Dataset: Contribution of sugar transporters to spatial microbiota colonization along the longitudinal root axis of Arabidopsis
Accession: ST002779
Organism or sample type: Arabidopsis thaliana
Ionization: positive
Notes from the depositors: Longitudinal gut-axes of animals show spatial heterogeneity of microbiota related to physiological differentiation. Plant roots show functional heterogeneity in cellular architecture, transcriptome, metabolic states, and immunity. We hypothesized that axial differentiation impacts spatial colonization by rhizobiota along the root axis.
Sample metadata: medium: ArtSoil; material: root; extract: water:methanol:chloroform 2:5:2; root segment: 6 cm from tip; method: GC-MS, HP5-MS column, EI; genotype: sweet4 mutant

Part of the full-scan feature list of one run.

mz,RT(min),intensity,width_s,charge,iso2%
98.1,5.78,4.8e3,2,-,-
83.0,5.78,2.9e3,2,-,-
116.0,5.79,2.7e3,4,-,-
190.1,5.79,3.8e3,3,-,-
163.0,5.81,1.8e3,2,-,-
251.0,5.82,3.4e3,1,1,-
136.0,5.83,6.1e3,2,1,8
150.0,5.83,4.4e3,2,-,-
160.0,5.84,3.3e3,2,-,-
151.0,5.84,2.7e3,1,-,-
175.1,5.84,1.1e4,2,1,7
219.1,5.85,3.4e3,1,1,-
146.1,5.91,3.3e3,6,-,-
122.0,5.92,1.0e4,1,1,8
97.0,5.92,3.8e3,2,-,-
197.0,5.92,3.4e3,1,1,-
241.0,5.92,2.9e3,2,1,7
83.0,5.92,2.5e3,3,-,-
92.0,5.92,2.1e3,2,-,-
136.0,5.92,7.3e3,2,-,-
120.0,5.92,3.3e3,2,-,-
137.0,5.92,2.7e3,1,-,-
138.0,5.92,1.8e3,1,-,-
139.0,5.93,1.9e3,1,-,-
181.0,5.93,6.5e3,1,1,-
112.0,5.93,3.3e3,2,-,-
189.0,5.95,3.3e3,1,-,-
176.9,5.95,2.6e3,1,-,-
191.0,5.95,9.9e3,1,1,-
279.0,5.95,6.5e3,1,1,28
193.0,5.95,3.8e3,1,1,12
263.0,5.95,2.5e3,1,1,-
265.0,5.95,2.2e3,1,1,-
247.0,5.95,3.3e3,2,-,-
154.0,5.97,5.6e3,1,-,-
155.0,5.97,2.0e3,2,-,-
113.1,5.97,4.6e3,2,-,-
171.1,5.97,4.1e3,1,1,-
87.0,5.97,3.4e3,3,-,-
115.0,5.98,4.2e3,2,-,-
174.0,6.07,1.3e4,1,1,6
115.0,6.07,3.2e3,2,-,-
89.0,6.07,2.6e3,2,-,-
228.0,6.08,5.4e3,1,1,6
97.0,6.09,4.7e3,2,-,-
128.1,6.09,5.4e3,1,-,-
98.1,6.11,4.1e3,2,-,-
83.0,6.11,2.6e3,3,-,-
151.0,6.12,8.4e3,1,1,9
99.1,6.12,4.5e3,2,-,-
166.0,6.12,2.5e3,1,-,-
70.1,6.12,1.1e4,3,-,-
84.1,6.12,1.1e4,2,-,-
113.1,6.12,8.7e3,2,1,-
170.1,6.12,2.3e3,1,-,-
174.1,6.14,8.3e3,1,-,-
112.1,6.14,4.5e3,3,-,-
175.0,6.14,2.1e3,2,-,-
191.0,6.15,1.7e4,1,1,-
279.1,6.15,1.1e4,1,-,-
189.0,6.15,6.8e3,1,1,-
193.0,6.15,6.4e3,1,1,12
176.9,6.15,3.7e3,1,1,-
281.0,6.15,3.2e3,2,1,10
96.0,6.15,2.7e3,2,-,-
205.0,6.15,2.0e3,1,-,-
247.0,6.15,5.5e3,1,-,-
263.0,6.15,4.6e3,1,1,-
280.1,6.15,4.1e3,1,-,-
265.0,6.15,3.5e3,1,1,25
140.1,6.15,3.0e3,2,-,-
249.0,6.15,2.1e3,1,1,-
104.0,6.16,2.6e3,2,-,-
145.0,6.16,2.4e3,2,-,-
187.0,6.16,3.9e3,2,1,-
71.1,6.18,1.6e4,2,-,-
85.1,6.18,1.2e4,1,-,-
84.1,6.18,4.1e3,2,-,-
99.0,6.18,2.0e3,2,-,-
113.1,6.19,3.4e3,2,-,-
66.9,6.20,3.6e3,2,-,-
100.0,6.20,3.3e3,3,-,-
175.0,6.20,2.4e3,2,-,-
88.0,6.20,1.3e4,2,-,-
101.0,6.20,6.4e3,1,-,-
102.0,6.20,5.5e3,1,-,-
129.0,6.20,4.5e3,2,-,-
115.0,6.20,4.0e3,2,-,-
87.0,6.20,3.4e3,2,-,-
61.0,6.21,3.2e3,2,-,-
88.9,6.21,2.9e3,2,-,-
203.0,6.21,2.6e3,1,-,-
174.1,6.26,7.6e3,1,-,-
285.0,6.26,3.4e3,1,1,14
221.1,6.27,3.2e3,1,1,16
251.0,6.28,2.9e3,1,1,13
146.1,6.28,2.8e3,6,-,-
197.0,6.28,2.7e3,1,1,-
83.0,6.29,2.0e3,2,-,-
117.0,6.30,1.3e4,1,-,-
